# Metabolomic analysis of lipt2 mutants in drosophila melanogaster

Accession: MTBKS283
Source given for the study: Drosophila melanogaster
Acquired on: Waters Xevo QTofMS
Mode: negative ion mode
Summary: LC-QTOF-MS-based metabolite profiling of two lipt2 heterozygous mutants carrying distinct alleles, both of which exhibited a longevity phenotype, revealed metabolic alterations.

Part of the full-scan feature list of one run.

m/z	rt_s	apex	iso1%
356.243	865	4.0e3	-
713.498	865	4.1e2	41
357.252	866	9.7e2	19
295.229	866	9.1e1	-
457.175	866	8.7e1	-
134.893	866	3.2e1	-
721.468	866	1.7e1	-
342.229	866	1.8e3	22
686.469	866	2.1e1	-
297.244	867	1.3e3	18
333.221	867	1.3e2	23
407.259	867	1.1e2	-
250.148	867	6.8e1	-
382.260	868	9.7e2	27
431.304	868	9.7e1	-
309.177	868	5.6e1	-
417.288	868	5.3e1	-
569.272	868	1.2e2	-
368.246	868	1.1e2	-
370.259	868	7.0e1	-
570.283	868	3.8e1	-
199.169	870	2.8e3	15
206.164	870	6.3e1	-
267.160	870	4.4e1	-
421.226	870	4.3e1	-
447.292	870	2.1e1	-
408.275	871	2.6e3	28
397.227	871	6.6e1	-
230.869	871	2.9e1	-
595.289	871	2.2e2	-
299.259	871	4.8e1	-
102.934	871	1.7e1	-
325.186	872	1.5e2	24
131.945	872	6.8e1	-
248.976	872	3.0e1	-
529.308	872	1.9e1	-
449.306	873	5.1e2	32
473.349	873	3.9e2	29
459.334	873	3.7e2	27
384.276	873	9.2e2	23
225.187	873	1.5e2	-
545.288	873	6.8e1	42
298.244	873	2.9e1	-
213.186	874	4.9e1	-
410.292	875	1.1e3	32
305.215	875	8.3e1	-
478.281	875	4.6e1	-
597.305	875	1.2e2	30
450.271	875	9.3e1	-
552.332	875	2.3e1	-
391.289	876	3.0e1	-
578.338	878	2.1e1	-
227.202	879	1.3e3	16
277.218	879	3.6e2	-
476.278	879	1.7e2	29
623.325	879	1.6e1	-
253.217	880	8.9e2	20
307.229	881	4.6e2	20
377.270	881	3.1e1	-
241.216	882	2.1e2	-
554.339	882	1.8e1	-
279.231	882	4.0e3	23
241.219	882	2.1e2	-
452.279	883	3.3e2	29
611.510	883	2.2e1	-
478.294	884	2.0e2	28
267.235	884	3.4e1	-
403.273	884	2.7e1	-
301.238	885	2.2e2	-
533.463	885	1.0e2	37
535.478	885	3.5e1	-
255.233	886	1.1e4	-
511.475	886	5.5e2	-
257.238	886	3.6e2	-
323.223	886	1.2e2	-
248.977	886	4.4e1	-
355.160	886	4.3e1	-
134.898	886	1.6e1	-
537.489	887	1.4e2	-
281.248	887	2.5e3	21
389.289	888	3.7e1	-
269.250	889	3.2e2	20
415.309	889	2.1e1	-
182.993	889	1.5e1	-
391.287	889	7.8e1	34
119.035	889	3.4e1	-
377.274	890	5.0e1	-
91.001	890	1.5e1	-
923.502	891	1.9e1	-
351.255	892	9.9e1	-
365.266	892	5.4e1	22
539.509	892	2.9e1	-
161.916	892	1.9e1	-
227.204	892	1.7e1	-
100.933	892	1.4e3	13
567.537	892	8.6e2	40
329.271	892	2.8e2	-
319.243	892	1.1e2	-
615.540	892	7.6e1	-
128.949	892	7.6e1	-
